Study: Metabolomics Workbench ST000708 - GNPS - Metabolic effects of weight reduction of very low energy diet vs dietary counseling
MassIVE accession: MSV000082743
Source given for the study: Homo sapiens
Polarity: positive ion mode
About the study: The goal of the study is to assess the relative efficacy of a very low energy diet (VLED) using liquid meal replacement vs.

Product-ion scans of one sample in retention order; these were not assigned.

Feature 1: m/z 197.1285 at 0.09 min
> 40 % | 113.0354	155.0827	197.1250
10–40 % | 57.0714	112.0448	113.0660	113.9489	136.9264	137.9000	154.9795	155.9738

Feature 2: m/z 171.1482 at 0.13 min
> 40 % | 171.1472
10–40 % | 55.0618	72.0462	87.0604	89.0713	128.0692	129.0999
≤ 10 % | 93.0596	129.0651	136.1463

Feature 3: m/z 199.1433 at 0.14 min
> 40 % | 157.9728
10–40 % | 74.1027	98.9698	113.9819	114.0376	116.9517	126.9647	157.0952	180.9789	181.0160
≤ 10 % | 57.9376	71.9402	98.9587	114.0482	129.1063

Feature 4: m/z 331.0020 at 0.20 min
> 40 % | 98.9795	314.1314
10–40 % | 91.0510	149.0158	150.0185	174.9825	176.9821	206.0763	252.9843	254.9809
≤ 10 % | 80.9747	91.0619	92.0533	205.0781	271.9233

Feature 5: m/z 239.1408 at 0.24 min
> 40 % | 105.0287	155.0379	163.0667	170.0724	197.0844
10–40 % | 59.0482	77.0374	84.0784	110.0188	127.0445	152.9084	154.0800	155.0749	169.0897	180.9700	194.9167	197.1211
≤ 10 % | 112.0353	127.0788	128.0273	152.0680	222.1469

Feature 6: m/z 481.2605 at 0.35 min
> 40 % | 136.9397	218.9409	300.9462	316.9187	481.2587
10–40 % | 234.9181	382.9508	398.9225
≤ 10 % | 150.9730	152.9758	166.9526	202.9701	218.2596	257.0174	284.9722	314.9751	315.9108	316.9827	317.0099	382.9858	420.9395	421.0235

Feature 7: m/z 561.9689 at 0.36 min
> 40 % | 112.8960	114.8923	150.9750	270.8218	276.8993	284.9723	292.8765	294.8744	315.9926
10–40 % | 136.9400	166.9519	242.0009	268.8296	278.9040	296.8707	314.9798	315.9733	330.9570	397.8237	397.9734	479.8365	479.9708

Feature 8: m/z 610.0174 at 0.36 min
> 40 % | 112.8953	136.9408	276.8999	292.8764	294.8740	316.9211	331.9655	511.9364
10–40 % | 114.8925	166.9481	191.9838	208.0123	218.9511	254.8519	268.8324	278.9001	280.8975	284.9692	300.9450	347.9295	516.8385	527.9603

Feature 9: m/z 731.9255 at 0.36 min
> 40 % | 112.8965	114.8963	136.9388	218.9398	292.8791	294.8721	296.8763	567.9031	633.8053	731.9345
10–40 % | 208.0132	276.9014	278.8922	300.9424	316.9121	316.9380	387.9932	464.9479	485.8997	562.9263	633.7833	649.9419

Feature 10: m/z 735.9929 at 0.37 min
> 40 % | 112.8964	276.8957	292.8758	316.9182	555.8664	571.8644	654.0074
10–40 % | 136.9415	278.8984	293.8714	294.8735	300.9448	346.9346	456.8747	464.9622	472.8665	554.8832	555.9056	562.9208	636.8642	637.8450	676.0198

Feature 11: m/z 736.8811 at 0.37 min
> 40 % | 292.8769	294.8724	458.8781	474.8520	556.8560	572.8163	638.8543
10–40 % | 112.8964	114.8929	136.9390	218.9452	268.8372	276.9020	278.8955	300.9454	316.9175	498.8728	540.8752	554.8617	578.9086	638.6817	654.8191

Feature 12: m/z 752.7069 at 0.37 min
> 40 % | 276.9012	292.8765	294.8723	474.8496	572.8269	654.8282	670.7822
10–40 % | 112.8959	218.9436	268.8314	284.9663	300.9467	424.9303	440.9056	456.8772	490.7923	490.8181	514.8380	556.8520	580.8759	588.9397	654.7745

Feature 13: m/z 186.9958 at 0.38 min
> 40 % | 104.9889
10–40 % | 112.8922

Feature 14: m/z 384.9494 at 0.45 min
> 40 % | 138.9399	220.9386	294.9811	302.9471	303.1320
10–40 % | 136.9434	160.8962	160.9013	202.9720	204.9681	284.9762	285.0378	286.9595	286.9796	287.0877	300.9533	303.0447	303.1034	324.0098	324.9021	338.9647	368.0092

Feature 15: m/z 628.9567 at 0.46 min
> 40 % | 284.9857	628.9539
10–40 % | 300.9520	464.9391	612.1520
≤ 10 % | 112.8944	218.9371	269.0041	409.1585

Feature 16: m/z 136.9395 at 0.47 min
> 40 % | 136.9407
≤ 10 % | 91.0686

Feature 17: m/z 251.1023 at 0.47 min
> 40 % | 209.1197	251.1040
10–40 % | 65.0415	133.0648	135.0409	149.0193	149.0309	153.0549
≤ 10 % | 57.0345	93.0334	99.0770	121.0269	135.0552	139.0401	160.9039	191.0301	191.0818	191.1061	233.1611

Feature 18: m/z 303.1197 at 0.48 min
> 40 % | 303.1170
10–40 % | 138.9358	220.9400
≤ 10 % | 94.9367	122.9842	127.0803	136.9357	136.9422	138.9531	160.8976	198.9985	200.1430	220.9669	221.0332	257.1435	258.9369	268.1960

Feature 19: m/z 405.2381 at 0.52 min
> 40 % | 388.1821
10–40 % | 105.0704	106.0740	121.0646	122.0677	268.1262
≤ 10 % | 69.0354	83.0516	93.0707	94.0743	111.0451	119.0497	129.0539	130.0584	147.0640	148.0702	264.0921	267.1210	281.0998	282.1050	370.1718	387.1750

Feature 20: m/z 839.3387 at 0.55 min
> 40 % | 453.1658
10–40 % | 425.1345	839.3362

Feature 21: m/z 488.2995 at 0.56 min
> 40 % | 488.2989
10–40 % | 74.0993	102.1273
≤ 10 % | 100.1105	101.1193	119.0872	149.1129	415.2026	415.2289	427.9988	428.0122	453.3003	471.3243

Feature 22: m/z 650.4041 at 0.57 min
> 40 % | 219.1731	415.2115	650.4005
≤ 10 % | 119.0865	119.0955	203.1441	370.0294	432.2406	437.1918	453.1626	454.1587

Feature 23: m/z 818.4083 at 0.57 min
> 40 % | 415.2112	432.2383
10–40 % | 119.0857	387.1786	404.2068	818.4061
≤ 10 % | 105.0696	121.0651	135.0800	267.1205	281.1386	295.1168	397.2028

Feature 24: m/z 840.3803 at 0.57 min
> 40 % | 453.1654	454.1694
10–40 % | 425.1326	426.1356

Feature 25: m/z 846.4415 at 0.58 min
> 40 % | 415.2102	432.2368
10–40 % | 119.0859	846.4383
≤ 10 % | 135.0804	281.1385	295.1162	397.2005	413.8926

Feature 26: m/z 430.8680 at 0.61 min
> 40 % | 133.0652	297.1353
10–40 % | 119.0823	279.1196	310.9292	396.1823	415.2025
≤ 10 % | 279.1550

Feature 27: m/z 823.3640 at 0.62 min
> 40 % | 437.1916
10–40 % | 409.1616	823.3687
≤ 10 % | 437.1422	453.1640

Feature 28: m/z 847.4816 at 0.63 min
> 40 % | 415.2106	416.2148	432.2374	433.2411
10–40 % | 119.0858
≤ 10 % | 120.0886	135.0801	136.0838	281.1375	282.1409	295.1154	397.1998	398.2032

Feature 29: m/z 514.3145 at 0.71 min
> 40 % | 514.3152
10–40 % | 100.1133	415.2101
≤ 10 % | 55.0573	83.0872	119.0864	135.0803	281.1388	454.1600	512.6846

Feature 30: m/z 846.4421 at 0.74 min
> 40 % | 415.2110
10–40 % | 119.0861	432.2376	846.4387
≤ 10 % | 135.0807	281.1379	295.1172	397.2002

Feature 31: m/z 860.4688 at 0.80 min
> 40 % | 429.2252	446.2521
10–40 % | 415.2104
≤ 10 % | 119.0848	133.1001	135.0844	149.0960	281.1358	295.1444	429.2687	432.2301	437.2114	445.1058	445.2404	454.1630	474.2894	726.3162	800.2686	800.3484

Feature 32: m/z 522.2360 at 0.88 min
> 40 % | 393.0854	449.1474
10–40 % | 337.0257	505.2163	522.2390
≤ 10 % | 119.0501	163.0192	260.9895	265.1109	385.1691	437.1913	466.1666

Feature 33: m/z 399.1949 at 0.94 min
> 40 % | 343.1296	399.1942
10–40 % | 119.0851	256.9632	283.1071	287.0667	338.9676
≤ 10 % | 83.0492	127.0556	129.0674	133.0762	175.0158	227.0513	231.1035	232.9762	235.1479	257.0036	265.1369	287.0947	296.9585	299.1610	339.2112

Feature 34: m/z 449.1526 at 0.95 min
> 40 % | 337.0211	393.0848	449.1495
≤ 10 % | 133.0626	141.0689	147.1121	220.1374	239.0484	260.9906	315.0971	366.1835	367.2051	389.0371	389.1067	413.3364	413.3580	431.3440

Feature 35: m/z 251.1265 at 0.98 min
> 40 % | 133.0653	149.0213
10–40 % | 105.0709	251.1281
≤ 10 % | 79.0594	105.0839	119.0821	121.0303	151.0782	167.0669	177.0531	205.0560

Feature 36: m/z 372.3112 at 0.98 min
> 40 % | 372.3117
10–40 % | 355.1089
≤ 10 % | 59.0644	81.0665	85.0302	119.0879	133.0700	157.0986	158.1063	159.1178	175.0078	185.1363	187.1074	211.2058	313.2309	316.1400	319.2669	337.1764	337.2643	355.2015	355.2807	355.3147

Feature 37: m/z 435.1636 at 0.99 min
> 40 % | 435.1615
10–40 % | 119.0854
≤ 10 % | 120.0907	121.0912	353.1054	375.0167	375.0714

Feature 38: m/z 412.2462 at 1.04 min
> 40 % | 100.1124	412.2468
10–40 % | 359.2926	377.3059
≤ 10 % | 83.0869	121.1029	175.1764	349.3092	352.1812	359.3108	377.2438	394.2818	395.3250

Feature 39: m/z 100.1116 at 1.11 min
> 40 % | 55.0580	83.0872	100.1138
≤ 10 % | 53.0434	58.0706

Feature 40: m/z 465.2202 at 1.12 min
> 40 % | 465.2210
10–40 % | 405.1703	411.3074	429.3428	448.1620
≤ 10 % | 133.0641	159.1223	349.0970	355.1017	447.3496

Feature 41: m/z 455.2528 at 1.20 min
> 40 % | 59.0633	455.2516
10–40 % | 119.0882	401.3268	419.3445
≤ 10 % | 58.8914	274.9387	377.3429	381.2654	401.3649

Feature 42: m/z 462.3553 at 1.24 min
> 40 % | 341.0161	445.1224	445.3233	462.3536
10–40 % | 221.1482	249.1094	427.3225	429.0785	429.0957	445.2515
≤ 10 % | 133.0672	134.0614	134.0712	163.1494	205.1605	223.1696	223.1948	249.1551	251.1189	310.1680	341.0577	445.2339

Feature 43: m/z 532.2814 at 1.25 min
> 40 % | 532.2774
10–40 % | 473.2091
≤ 10 % | 60.0831	104.1088	177.1142	184.0753	222.0344	244.1643	281.2575	471.2513	473.2379	489.2943	515.3790	522.3571	530.6023

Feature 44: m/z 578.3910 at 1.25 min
> 40 % | 520.3368
10–40 % | 184.0722	578.3892
≤ 10 % | 104.1075	502.3310

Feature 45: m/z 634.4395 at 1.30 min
> 40 % | 574.2680	617.4229
10–40 % | 104.1104	133.0904	209.1236	247.2008	291.2297	335.1695	491.2718	574.2441	617.1919
≤ 10 % | 89.0546	133.1030	159.0973	317.2390	334.1716	503.3661	515.1989	518.2275	542.3195	573.3958	618.2583

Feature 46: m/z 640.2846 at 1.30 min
> 40 % | 640.2878
10–40 % | 262.0816	499.2235	537.1862	542.3161	558.2839	558.3102
≤ 10 % | 203.0118	455.1877	477.1717	483.2602	506.7426	507.2542	519.1710	524.2468	542.3431	557.7561	580.2619	580.2865	580.3300	587.4340

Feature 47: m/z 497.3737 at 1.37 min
> 40 % | 184.0727
10–40 % | 185.0758
≤ 10 % | 86.0975	124.9995	314.2740	479.3291	495.7600

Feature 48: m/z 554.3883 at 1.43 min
> 40 % | 184.0724	496.3362
10–40 % | 554.3882
≤ 10 % | 478.3308	519.3967

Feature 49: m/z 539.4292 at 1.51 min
> 40 % | 521.4191	539.4288
10–40 % | 379.2903	391.3588	485.4029	503.4036	504.4173	522.4234
≤ 10 % | 109.0997	147.1168	219.1699	223.1643	281.2476	343.2734	349.3433	361.2725	457.3991	457.4262	467.3797	496.3371	503.4193	521.4658

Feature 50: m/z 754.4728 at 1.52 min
> 40 % | 754.4781
10–40 % | 496.3410	518.3194	694.2881
≤ 10 % | 104.1052	184.0747	459.2429	459.2694	478.3351	478.3515	518.3608	518.3882	589.1713	692.2637	694.3077

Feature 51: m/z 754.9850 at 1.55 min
> 40 % | 496.3355	518.3192	754.9852
10–40 % | 184.0722	459.2500
≤ 10 % | 104.1091	313.2791	313.2966	330.0288	386.0749	478.3231	478.3548	497.3546	519.3225	598.2824	695.2460

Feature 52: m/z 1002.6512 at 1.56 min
> 40 % | 1002.6534
10–40 % | 991.6628
≤ 10 % | 104.1051	184.0704	459.2440	478.3326	496.3339	497.3503	510.3541	510.3754	518.3222	534.2930	599.4498	754.9780	755.0261	892.5237	910.5641	992.6716

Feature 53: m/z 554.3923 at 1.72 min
> 40 % | 496.3386
10–40 % | 184.0720	554.3992
≤ 10 % | 104.1083	478.3259	519.4006	522.3464	537.4203

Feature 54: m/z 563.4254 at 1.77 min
> 40 % | 563.4285
10–40 % | 339.2512
≤ 10 % | 104.1083	247.1642	283.1849	451.1570	459.1686	459.1949	462.2932	503.2328	503.2917	504.2380	545.3444	545.4371

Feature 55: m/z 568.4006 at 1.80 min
> 40 % | 510.3556
10–40 % | 184.0719	568.4058
≤ 10 % | 104.1088	124.9965	184.0936	405.2379	447.2310	465.2292	492.3541	508.2646	508.7327	509.2544	509.2815	516.8118	532.4437	538.3172

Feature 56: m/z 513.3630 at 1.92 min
> 40 % | 457.1508	513.3596
10–40 % | 495.3488
≤ 10 % | 86.0943	104.1080	105.1097	125.0096	127.0002	184.0721	185.0767	186.0763	187.0842	328.2857	330.2924	393.1779	442.3767	453.1708	460.3917	478.4154	478.4354	496.3951	511.7307

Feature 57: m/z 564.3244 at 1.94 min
> 40 % | 220.1234	235.1478	331.1419	340.2540	465.2217	547.2590
10–40 % | 100.1147	119.0857	235.1727	237.1594	237.1728	279.1226	339.2499	413.2001	492.3552	506.3609	529.4404	547.4232	547.8122
≤ 10 % | 83.0918	225.0600	547.2976

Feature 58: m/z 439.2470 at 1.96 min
> 40 % | 319.1939
10–40 % | 379.2178	439.2462
≤ 10 % | 135.0839	207.1034	263.1315	266.2840	267.2878	285.2941	318.1777	318.9473	320.2001	421.2932

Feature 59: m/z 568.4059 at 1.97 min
> 40 % | 510.3538
10–40 % | 184.0725	568.4058
≤ 10 % | 104.1068	492.3461

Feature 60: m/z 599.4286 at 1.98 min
> 40 % | 319.1935	512.3627
10–40 % | 470.2349	539.3814
≤ 10 % | 59.0630	104.1055	181.0479	184.0686	184.0810	219.1741	346.1783	364.1805	436.2333	436.2554	510.3770	511.3525	526.2868	582.3568

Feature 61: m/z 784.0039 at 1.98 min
> 40 % | 783.9978
≤ 10 % | 104.1083	327.2789	492.3347	510.3556	529.3320	529.3673	532.3591	619.4297	672.2994	724.2471

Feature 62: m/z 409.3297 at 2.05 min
> 40 % | 409.3268
10–40 % | 391.3259
≤ 10 % | 71.0897	85.1014	149.0236	150.0248	151.0712	163.0769	165.0940	168.0387	177.0944	179.1059	193.1193	197.1709	219.1707	251.1574	279.1889	279.2125	286.9826	308.2010	349.0252	392.3009

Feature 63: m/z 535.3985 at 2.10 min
> 40 % | 434.1580
10–40 % | 433.1532	475.2949	535.4023
≤ 10 % | 119.0882	223.1686	239.1948	241.1985	244.9901	245.0060	277.2168	295.2233	377.0850	377.1042	378.0837	378.1013	414.9530	433.1846	475.2149	490.2108	490.2952	524.3678
